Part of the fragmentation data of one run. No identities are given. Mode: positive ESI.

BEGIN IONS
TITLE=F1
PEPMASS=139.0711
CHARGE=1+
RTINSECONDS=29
55.9320 70
56.9353 18
60.9885 27
62.9063 16
66.0089 6
67.9353 12
68.0233 100
70.9418 22
END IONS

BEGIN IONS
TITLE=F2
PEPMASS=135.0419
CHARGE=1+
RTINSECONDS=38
50.0124 13
51.0215 18
51.9379 7
53.9384 7
55.9338 100
62.0160 7
64.0266 5
65.0138 3
65.0367 9
72.9331 10
81.9344 20
END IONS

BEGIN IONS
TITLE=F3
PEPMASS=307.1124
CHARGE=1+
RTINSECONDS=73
51.0223 5
53.0373 10
56.9653 6
65.0366 9
66.0461 5
67.0503 7
70.0648 4
72.9328 9
77.0364 81
79.0537 13
81.0679 23
91.0550 17
92.0484 40
93.0546 100
104.0470 16
106.0589 14
116.0446 17
117.0443 10
117.0645 11
119.0666 35
129.0667 8
143.0748 17
164.0916 23
195.1041 12
218.0763 12
END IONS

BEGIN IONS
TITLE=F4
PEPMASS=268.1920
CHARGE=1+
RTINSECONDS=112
51.0184 9
53.0304 7
65.0310 21
66.0390 12
77.0297 31
80.0402 14
80.0484 7
91.0431 21
92.0484 7
102.0354 7
106.0581 7
115.0406 7
117.0447 13
118.0511 41
128.0452 9
129.0599 9
141.0491 12
154.0444 8
156.0613 6
166.0464 24
167.0541 100
168.0622 57
169.0716 9
170.0664 6
182.0750 17
183.0727 14
184.0757 6
195.0708 7
END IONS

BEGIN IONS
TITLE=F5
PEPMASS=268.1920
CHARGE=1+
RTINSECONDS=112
51.0161 14
58.0588 10
65.0304 26
66.0380 10
77.0301 42
78.0365 12
79.0453 13
80.0401 44
90.0342 10
91.0437 44
93.0505 18
106.0543 14
107.0469 30
117.0424 32
118.0510 73
119.0546 14
127.0373 23
128.0484 17
129.0535 21
130.0400 10
139.0416 17
140.0442 15
156.0602 13
166.0466 22
167.0545 100
168.0615 83
169.0636 28
182.0725 10
END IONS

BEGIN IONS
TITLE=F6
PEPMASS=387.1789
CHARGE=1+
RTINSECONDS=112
51.0176 5
53.0308 3
65.0329 4
77.0299 48
78.0319 2
79.0449 60
80.0490 8
91.0437 10
93.0572 3
103.0414 19
105.0575 100
106.0603 5
END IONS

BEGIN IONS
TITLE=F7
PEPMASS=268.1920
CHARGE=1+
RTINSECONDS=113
51.0170 19
53.0317 13
65.0330 13
66.0383 26
77.0273 52
80.0416 36
91.0426 47
92.0385 18
101.0295 18
107.0475 14
108.0524 18
117.0261 10
117.0439 25
118.0518 61
128.0455 18
129.0558 34
131.0462 13
165.0485 10
166.0335 8
166.0484 13
167.0527 100
168.0592 52
169.0681 11
178.0483 9
181.0619 15
182.0701 15
183.0677 21
193.0625 8
END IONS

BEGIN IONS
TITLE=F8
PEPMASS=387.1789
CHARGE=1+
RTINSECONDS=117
53.0320 2
55.0482 3
65.0309 6
69.0259 3
77.0304 49
79.0453 45
80.0475 2
91.0440 7
93.0593 6
103.0432 17
104.0454 2
105.0580 100
106.0621 7
END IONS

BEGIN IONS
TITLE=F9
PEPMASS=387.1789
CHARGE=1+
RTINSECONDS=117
51.0162 6
55.0113 3
55.0462 4
57.0272 2
65.0320 2
69.0244 5
77.0295 65
79.0447 48
91.0426 16
93.0596 4
103.0416 31
104.0474 2
105.0584 100
106.0620 6
END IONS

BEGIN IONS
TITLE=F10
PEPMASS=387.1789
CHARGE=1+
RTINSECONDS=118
51.0174 7
55.0089 2
65.0311 4
69.0266 4
77.0296 44
79.0453 36
80.0479 2
81.0475 2
91.0434 8
103.0414 16
105.0579 100
106.0599 9
END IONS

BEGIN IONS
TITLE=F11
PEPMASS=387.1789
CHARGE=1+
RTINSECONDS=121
51.0314 3
77.0516 45
78.0553 5
79.0681 61
80.0726 4
91.0688 7
92.0734 2
103.0721 22
105.0880 100
106.0904 13
119.0696 2
END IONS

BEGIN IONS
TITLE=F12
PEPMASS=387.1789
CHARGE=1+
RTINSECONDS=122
51.0184 4
77.0292 49
78.0326 3
79.0444 45
91.0415 7
103.0411 26
104.0500 3
105.0572 100
106.0583 14
END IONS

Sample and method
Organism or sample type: Antarctic bacteria
Mass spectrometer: Agilent QTOF
Preparation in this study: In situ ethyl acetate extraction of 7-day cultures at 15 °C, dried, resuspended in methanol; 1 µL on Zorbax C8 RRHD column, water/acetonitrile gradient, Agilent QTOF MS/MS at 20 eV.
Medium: ES
Treatment: sodium nitroprusside (SNP)
Project: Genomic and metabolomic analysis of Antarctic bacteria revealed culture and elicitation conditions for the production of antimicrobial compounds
